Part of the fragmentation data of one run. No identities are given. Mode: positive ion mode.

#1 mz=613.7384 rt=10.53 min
610.7559 42
610.4222 100
610.0880 47
563.3788 17
423.1911 15
365.1492 17
307.1043 15
249.0629 24
203.0931 22
174.0736 32

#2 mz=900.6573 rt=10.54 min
737.5068 79
679.4641 97
621.4217 96
563.3823 81
505.3386 83
447.2947 85
389.2536 59
186.1256 56
175.1337 91
117.0918 100

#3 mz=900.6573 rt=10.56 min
737.5062 66
679.4642 70
621.4214 79
563.3798 72
505.3379 70
447.2975 76
389.2524 53
233.1757 61
175.1337 78
117.0919 100

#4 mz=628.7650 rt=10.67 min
628.7671 100
625.5089 5
621.4218 8
563.3794 6
505.3392 8
447.2949 11
438.2917 7
389.2518 8
317.1733 9
117.0910 5

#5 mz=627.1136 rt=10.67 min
625.5061 25
624.0374 100
621.4222 22
563.3781 19
505.3393 25
447.2953 32
438.2947 22
389.2532 20
317.1729 32
117.0922 24

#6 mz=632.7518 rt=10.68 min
630.4762 9
630.1006 19
629.7714 49
629.4332 100
629.1002 53
628.7723 8
563.3824 9
317.1734 27
249.0635 10
174.0726 15

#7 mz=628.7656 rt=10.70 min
628.7655 100
621.4226 8
563.3790 5
505.3383 6
447.2957 9
438.2927 5
409.2708 5
389.2529 8
317.1729 9
117.0923 4

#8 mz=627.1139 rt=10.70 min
624.0368 100
621.4204 33
563.3815 28
505.3365 38
447.2950 50
438.2896 28
409.2711 29
389.2546 32
317.1750 29
117.0920 28

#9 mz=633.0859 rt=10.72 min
630.1031 44
629.7696 98
629.4352 100
621.4233 14
365.1485 14
249.0649 15
232.1163 13
209.0330 11
203.0955 17
174.0735 18

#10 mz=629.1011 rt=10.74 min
629.0997 100
621.4236 7
563.3810 7
505.3389 7
467.3116 4
447.2943 9
438.2905 4
409.2689 5
389.2539 7
117.0923 5

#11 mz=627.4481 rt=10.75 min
624.0381 72
621.4221 71
563.3790 59
505.3392 76
467.3135 46
447.2955 100
438.2928 60
409.2697 55
389.2525 71
380.2461 42

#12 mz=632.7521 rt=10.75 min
630.4393 5
630.1031 23
629.7688 60
629.4340 100
629.1000 58
621.4263 7
249.0659 6
232.1150 6
203.0942 8
174.0733 9

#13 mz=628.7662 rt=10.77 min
628.7664 100
621.4233 7
563.3800 6
505.3383 7
467.3130 4
447.2961 8
438.2908 6
409.2704 5
389.2532 8
117.0922 4

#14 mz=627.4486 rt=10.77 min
624.0387 79
621.4235 79
563.3813 77
505.3372 88
467.3140 59
447.2970 100
438.2916 76
409.2711 51
389.2526 95
117.0928 58

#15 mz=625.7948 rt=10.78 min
624.0383 16
623.0357 100
622.0329 56
621.4211 11
563.3803 10
540.0090 9
505.3363 11
447.2954 14
409.2697 11
389.2536 11

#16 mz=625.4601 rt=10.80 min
623.0353 26
622.0328 100
558.0179 4
540.0081 11
505.3382 2
477.9914 5
475.9974 2
447.2944 3
393.9735 3
389.2526 2

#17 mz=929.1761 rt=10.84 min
737.5054 55
679.4642 72
621.4218 66
563.3823 55
505.3355 46
447.2952 63
186.1249 70
175.1341 100
117.0919 75
99.0820 48

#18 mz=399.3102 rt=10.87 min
399.3110 100
348.0005 5
135.9721 6
133.9739 21
117.9592 14
116.9725 12
115.9626 25
92.9489 5

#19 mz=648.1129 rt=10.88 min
648.1127 100
438.2906 8
389.2508 10
380.2468 8
337.1068 11
254.9580 9
233.9377 8
231.9429 18
213.9325 10
115.9648 11

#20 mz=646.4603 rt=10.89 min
621.4232 55
447.2996 67
389.2569 57
254.9597 85
236.9484 55
231.9431 100
213.9320 64
156.9917 56
117.0923 51
115.9652 61

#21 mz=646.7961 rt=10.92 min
621.4229 71
563.3815 65
505.3391 98
496.3326 58
447.2971 100
409.2734 58
389.2513 93
236.9477 58
231.9421 69
117.0922 79

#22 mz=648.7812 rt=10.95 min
648.7819 100
621.4237 12
563.3802 10
505.3382 13
447.2958 14
438.2913 9
409.2695 9
389.2521 10
380.2483 7
337.1072 7

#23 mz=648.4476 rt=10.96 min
648.4479 100
621.4210 8
563.3797 6
505.3391 7
467.3120 6
447.2949 9
438.2923 6
389.2538 7
380.2507 5
117.0921 5

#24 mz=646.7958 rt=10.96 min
621.4216 73
563.3812 59
505.3392 79
496.3333 49
447.2953 100
438.2906 69
409.2700 78
389.2541 76
175.1345 49
117.0923 62

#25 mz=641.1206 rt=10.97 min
621.4252 41
563.3806 48
505.3383 61
467.3135 46
447.2940 100
438.2916 50
409.2715 44
389.2513 64
175.1332 46
117.0920 85

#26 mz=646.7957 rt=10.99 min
621.4222 79
563.3803 73
505.3387 70
467.3127 50
447.2964 100
438.2921 58
409.2689 60
389.2535 80
380.2484 48
117.0920 51

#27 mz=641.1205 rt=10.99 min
621.4216 55
563.3803 53
505.3377 91
467.3116 65
447.2953 100
438.2887 58
409.2696 77
389.2538 76
175.1344 48
117.0918 86

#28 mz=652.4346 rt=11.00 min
649.7846 10
649.4527 42
649.1165 100
648.7813 89
648.4454 14
621.4232 11
505.3384 11
337.1067 12
232.1167 11
174.0723 12

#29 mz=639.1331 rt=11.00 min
505.3368 84
496.3335 54
467.3143 56
447.2939 100
438.2906 87
409.2703 87
389.2520 79
380.2474 66
175.1342 75
117.0921 91

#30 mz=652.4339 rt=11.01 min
649.7859 12
649.4531 50
649.1161 100
648.7806 81
648.4467 13
563.3797 11
337.1062 13
249.0644 14
203.0934 11
174.0732 15

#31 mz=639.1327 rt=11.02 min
563.3781 56
505.3373 75
467.3144 64
447.2940 100
438.2894 85
409.2710 88
389.2524 75
380.2485 60
175.1342 54
117.0920 59

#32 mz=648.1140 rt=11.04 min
648.1131 100
621.4233 8
563.3799 8
505.3365 8
496.3344 5
467.3124 5
447.2953 9
438.2910 6
389.2529 7
117.0918 6

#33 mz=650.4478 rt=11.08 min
648.7823 59
648.4476 100
648.1124 90
621.4229 3
563.3787 2
505.3373 3
447.2959 2
389.2536 2
337.1060 2
174.0738 2

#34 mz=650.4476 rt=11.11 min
648.7823 61
648.4472 100
648.3326 2
648.1134 91
621.4237 3
563.3812 2
505.3354 2
447.2981 2
389.2515 3
337.1076 4

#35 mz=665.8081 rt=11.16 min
663.4709 69
621.4197 59
563.3771 46
505.3362 64
467.3135 48
447.2952 100
438.2885 72
389.2497 56
380.2484 51
233.1772 46

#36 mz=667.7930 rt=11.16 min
667.7950 100
621.4233 7
563.3778 7
505.3393 7
496.3330 7
467.3135 7
447.2986 8
438.2890 8
389.2551 6
380.2476 6

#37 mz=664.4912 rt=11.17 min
621.4241 65
563.3820 79
505.3388 62
496.3342 52
467.3127 59
447.2949 100
409.2726 58
389.2534 91
175.1348 73
117.0916 85

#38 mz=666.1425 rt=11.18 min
621.4227 78
563.3779 64
505.3372 77
496.3338 51
467.3099 46
447.2959 100
438.2939 57
389.2517 70
380.2483 54
117.0919 78

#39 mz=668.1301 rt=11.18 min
668.1290 100
621.4175 9
563.3813 10
505.3367 10
496.3322 9
467.3105 9
447.2965 15
438.2896 12
409.2695 12
117.0920 9

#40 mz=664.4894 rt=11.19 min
621.4221 75
563.3798 60
505.3375 76
467.3130 49
447.2939 100
438.2909 76
409.2696 74
389.2517 70
175.1342 59
117.0923 81

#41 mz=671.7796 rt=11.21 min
669.1346 11
668.7997 43
668.4639 85
668.1311 100
667.7967 18
621.4261 6
563.3795 5
249.0661 4
232.1150 4
174.0721 6

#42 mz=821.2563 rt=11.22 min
795.5417 55
737.5049 65
583.3950 74
554.3771 100
496.3324 94
438.2899 63
380.2481 67
215.1458 54
157.1221 50
117.0928 84

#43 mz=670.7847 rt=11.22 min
669.1326 3
668.7975 10
668.4636 27
668.1288 58
667.7954 100
667.4624 64
667.1273 2
563.3832 1
365.1445 1
249.0638 1

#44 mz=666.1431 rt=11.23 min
621.4187 80
563.3799 85
505.3397 92
467.3114 74
447.2958 100
438.2905 68
409.2683 88
389.2522 83
380.2490 62
117.0917 65

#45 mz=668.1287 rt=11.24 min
668.1296 100
621.4234 8
505.3399 10
496.3361 7
467.3127 8
447.2956 12
438.2917 9
409.2693 8
389.2535 9
380.2471 7

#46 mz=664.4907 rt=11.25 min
621.4218 77
563.3798 76
505.3381 100
467.3111 71
447.2954 97
438.2903 74
409.2709 73
389.2538 86
380.2487 51
175.1343 51

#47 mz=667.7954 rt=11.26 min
667.7949 100
621.4224 7
563.3805 5
505.3368 6
496.3318 5
467.3114 5
447.2944 9
438.2915 6
409.2690 5
389.2529 6

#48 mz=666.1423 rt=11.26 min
621.4222 69
563.3793 66
505.3387 71
467.3134 58
447.2948 100
438.2898 75
409.2697 63
389.2537 70
380.2488 49
117.0913 56

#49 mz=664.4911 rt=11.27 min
621.4221 69
563.3784 64
505.3371 70
467.3109 58
447.2950 100
438.2917 72
409.2687 68
389.2529 78
380.2487 57
117.0917 51

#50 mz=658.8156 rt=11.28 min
563.3784 45
505.3356 66
496.3355 44
467.3119 57
447.2953 100
438.2910 59
409.2669 41
389.2525 60
175.1338 41
117.0919 70

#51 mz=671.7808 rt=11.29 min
669.4641 4
669.1318 13
668.7975 43
668.4645 89
668.1298 100
667.7957 14
621.4211 4
563.3792 4
307.1051 4
232.1150 4

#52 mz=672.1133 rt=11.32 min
669.4714 8
669.1315 30
668.7972 60
668.4638 100
668.1298 18
621.4214 9
423.1918 7
249.0634 8
203.0938 8
174.0725 15

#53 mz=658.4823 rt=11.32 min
563.3815 51
505.3357 66
496.3315 55
467.3109 57
447.2954 100
438.2901 82
409.2698 81
389.2527 83
380.2484 65
117.0914 85

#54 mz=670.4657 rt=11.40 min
668.7972 10
668.4621 33
668.1292 74
667.7944 97
667.6094 1
667.4603 100
667.3480 1

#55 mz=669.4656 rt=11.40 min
667.7958 100
667.4603 91
621.4222 3
563.3810 3
505.3358 3
447.2954 3
438.2928 3
409.2698 3
389.2543 3
380.2487 2

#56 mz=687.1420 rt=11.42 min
687.1412 100
685.4410 24
679.4670 8
563.3790 6
496.3374 7
467.3139 6
447.2950 6
438.2910 6
389.2517 7
117.0923 7

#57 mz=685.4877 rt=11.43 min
679.4670 100
621.4119 86
563.3771 64
505.3378 68
467.3143 87
447.2909 69
438.2879 94
409.2677 63
389.2522 77
117.0913 78

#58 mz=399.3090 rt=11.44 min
399.3117 100
397.3282 6
373.9645 8
352.6760 5
135.9713 6
133.9734 29
131.9737 5
117.9610 10
116.9745 5
115.9647 22

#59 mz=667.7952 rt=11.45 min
667.7952 100
621.4257 5
563.3804 4
505.3375 6
467.3090 4
447.2956 7
438.2896 5
409.2686 5
389.2522 4
380.2471 4

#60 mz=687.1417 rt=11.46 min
687.1427 100
685.4425 6
679.4622 7
525.3516 5
505.3410 6
467.3107 6
447.2971 6
409.2701 7
389.2519 6
380.2473 5

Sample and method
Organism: Homo sapiens
Mass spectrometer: maXis
Preparation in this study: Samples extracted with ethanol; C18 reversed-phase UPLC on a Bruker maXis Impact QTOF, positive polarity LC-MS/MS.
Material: oral cavity swab
Method: C18 RP-UPLC maXis Impact positive mode
Clinical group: healthy late preterm infant
Tags: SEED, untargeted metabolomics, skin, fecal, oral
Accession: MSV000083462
